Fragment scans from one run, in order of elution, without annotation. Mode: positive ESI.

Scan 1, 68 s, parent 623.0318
112.0463 | 458;
125.9952 | 521;
223.0577 | 344;
289.9403 | 490;
290.0078 | 771;
292.0050 | 677;
311.2030 | 375;
324.7961 | 458;
329.9463 | 542;
330.0185 | 427;
330.8025 | 427;
331.9460 | 479;
332.9354 | 469;
351.9657 | 417;
373.2664 | 437;
392.8451 | 396;
394.9715 | 458;
415.9688 | 344;
416.9531 | 406;
455.9794 | 333;
475.9972 | 604;
478.9836 | 698;
479.8193 | 677;
540.0162 | 688;
557.9940 | 458;
619.8577 | 469;
620.5606 | 386;
623.0283 | 1000

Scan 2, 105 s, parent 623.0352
187.9715 | 274;
270.9819 | 511;
298.8728 | 467;
300.8968 | 415;
328.9799 | 237;
337.1894 | 385;
338.2231 | 430;
373.9625 | 407;
374.4585 | 363;
392.0189 | 407;
393.9734 | 304;
394.8774 | 630;
413.9719 | 311;
418.0423 | 356;
424.3369 | 385;
426.7028 | 489;
476.0569 | 252;
477.9801 | 326;
506.1530 | 363;
507.7866 | 385;
528.2253 | 518;
540.0075 | 511;
546.8433 | 281;
556.9203 | 400;
601.4832 | 422;
602.0732 | 356;
620.7548 | 274;
623.0345 | 1000

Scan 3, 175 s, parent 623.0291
109.0265 | 410;
145.0128 | 463;
153.9406 | 611;
233.0591 | 421;
257.1193 | 358;
296.8824 | 516;
301.0514 | 442;
321.1879 | 442;
379.0258 | 611;
389.0680 | 526;
391.3376 | 474;
406.0981 | 547;
408.8627 | 568;
415.9754 | 568;
426.2011 | 379;
430.8963 | 484;
442.3054 | 421;
442.4308 | 474;
479.1837 | 389;
481.2746 | 495;
487.2102 | 389;
493.7033 | 600;
523.3746 | 547;
534.8923 | 379;
565.7305 | 463;
600.7558 | 432;
618.9572 | 432;
623.0300 | 1000

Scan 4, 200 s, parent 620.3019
145.0107 | 670;
236.9813 | 470;
282.1445 | 590;
289.9438 | 420;
322.8256 | 660;
331.9536 | 600;
345.3854 | 410;
368.2148 | 590;
370.7710 | 580;
392.9126 | 580;
393.9732 | 490;
395.0195 | 730;
405.3780 | 470;
408.9920 | 450;
412.2142 | 430;
414.1779 | 590;
414.9671 | 450;
416.0368 | 540;
422.4634 | 420;
424.0174 | 510;
477.9755 | 420;
478.0060 | 550;
508.8619 | 450;
509.0682 | 690;
518.5119 | 710;
540.0100 | 590;
541.0342 | 1000;
558.0182 | 460

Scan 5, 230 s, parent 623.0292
115.0521 | 368;
129.1046 | 368;
137.0725 | 428;
147.0765 | 383;
206.9829 | 368;
226.9939 | 458;
289.9878 | 436;
291.9374 | 421;
298.8315 | 383;
313.1984 | 331;
340.7611 | 383;
351.9587 | 458;
356.0802 | 391;
376.9357 | 353;
382.4512 | 519;
390.9725 | 398;
413.9919 | 308;
416.8481 | 323;
439.8306 | 316;
475.9873 | 346;
485.1335 | 338;
492.1242 | 361;
506.3629 | 331;
519.8027 | 436;
524.7633 | 338;
540.0059 | 774;
584.6953 | 428;
623.0335 | 1000

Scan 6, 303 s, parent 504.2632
130.0482 | 120;
135.1223 | 74;
161.1409 | 87;
213.1047 | 69;
265.1403 | 74;
275.1865 | 114;
291.2249 | 60;
295.1355 | 76;
341.1835 | 98;
367.7461 | 65;
380.1808 | 114;
384.0937 | 62;
396.4552 | 113;
431.2893 | 65;
432.2021 | 91;
445.7159 | 116;
458.2625 | 64;
459.2630 | 73;
460.2774 | 60;
473.2464 | 113;
477.2027 | 71;
486.2529 | 474;
487.2520 | 187;
488.3014 | 91;
498.7834 | 73;
502.2281 | 65;
502.6888 | 82;
504.2628 | 1000

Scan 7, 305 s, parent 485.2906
158.0792 | 71;
209.1327 | 50;
213.1618 | 59;
227.1393 | 47;
228.1425 | 59;
237.1620 | 51;
241.1542 | 40;
243.1751 | 53;
263.1437 | 35;
290.1751 | 42;
296.3216 | 35;
304.2230 | 35;
318.2102 | 38;
319.2405 | 187;
319.2922 | 34;
337.2517 | 340;
338.2521 | 92;
354.2785 | 55;
355.2658 | 55;
370.2448 | 48;
412.2845 | 1000;
413.2878 | 299;
414.2954 | 120;
430.2952 | 391;
431.2968 | 92;
448.3062 | 86;
466.3130 | 50;
470.2918 | 58

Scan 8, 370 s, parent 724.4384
210.1349 | 56;
267.1604 | 58;
293.1750 | 50;
309.2179 | 54;
313.1351 | 55;
357.1613 | 65;
406.1027 | 57;
417.0105 | 54;
434.8464 | 53;
436.6763 | 53;
436.8508 | 76;
437.0544 | 65;
437.1933 | 1000;
437.2421 | 124;
438.1959 | 365;
439.1982 | 104;
440.2121 | 79;
453.1740 | 112;
454.1582 | 61;
503.0985 | 63;
509.2386 | 58;
509.6110 | 60;
521.0406 | 69;
548.8529 | 55;
552.1502 | 64;
572.5267 | 61;
630.7989 | 53;
643.1298 | 50

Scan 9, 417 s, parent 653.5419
184.0675 | 128;
237.2231 | 103;
293.1783 | 121;
307.2466 | 101;
325.1476 | 128;
333.1244 | 113;
337.1053 | 113;
337.2359 | 130;
338.2646 | 1000;
339.1191 | 105;
339.1667 | 101;
339.2709 | 412;
340.2888 | 123;
355.1505 | 128;
357.1462 | 200;
365.1962 | 128;
367.2160 | 115;
379.2121 | 138;
385.1459 | 103;
401.1189 | 123;
412.9975 | 125;
424.2465 | 99;
452.0959 | 99;
453.1616 | 113;
531.0109 | 113;
549.3185 | 105;
551.1556 | 115;
620.3632 | 107

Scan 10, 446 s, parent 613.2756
132.0832 | 131;
184.0783 | 82;
199.1091 | 109;
301.1422 | 420;
302.1396 | 114;
328.2302 | 87;
330.1778 | 84;
332.2273 | 93;
333.2105 | 152;
333.2365 | 213;
333.7233 | 96;
335.1254 | 1000;
335.1785 | 115;
335.2155 | 168;
335.2584 | 100;
336.1254 | 218;
337.1181 | 109;
337.1940 | 112;
337.2318 | 86;
338.2645 | 87;
349.2528 | 95;
372.2230 | 84;
377.0823 | 84;
383.2135 | 92;
390.2961 | 95;
408.2003 | 90;
504.3387 | 92;
611.3495 | 123

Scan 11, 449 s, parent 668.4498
93.0679 | 45;
109.0744 | 45;
117.9571 | 48;
184.0749 | 78;
185.0781 | 58;
226.1232 | 46;
254.0182 | 49;
280.0782 | 54;
293.1443 | 49;
296.8349 | 65;
301.1392 | 133;
302.1496 | 54;
319.1574 | 44;
331.2658 | 45;
336.2445 | 73;
338.2010 | 50;
387.2388 | 52;
389.2253 | 50;
390.2983 | 1000;
390.4157 | 71;
391.2987 | 282;
392.2982 | 63;
393.2160 | 53;
393.2693 | 54;
394.2731 | 59;
407.2050 | 51;
635.2448 | 46;
666.4360 | 68

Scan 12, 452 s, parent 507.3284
98.9847 | 117;
111.1162 | 104;
122.0678 | 111;
140.0791 | 143;
142.0583 | 145;
142.9331 | 122;
149.1641 | 113;
171.0588 | 115;
200.0957 | 111;
228.2412 | 194;
229.0768 | 100;
230.1099 | 94;
236.1250 | 117;
243.1312 | 166;
257.1927 | 143;
259.1153 | 98;
260.1787 | 98;
261.1093 | 111;
332.2321 | 115;
360.1800 | 92;
367.3197 | 175;
368.3226 | 107;
389.1857 | 94;
390.3041 | 102;
449.2470 | 98;
449.2953 | 107;
499.7639 | 100;
507.3293 | 1000

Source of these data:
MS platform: maXis
Run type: medium control
Title: Bicarbonate and Pseudomonas 3D
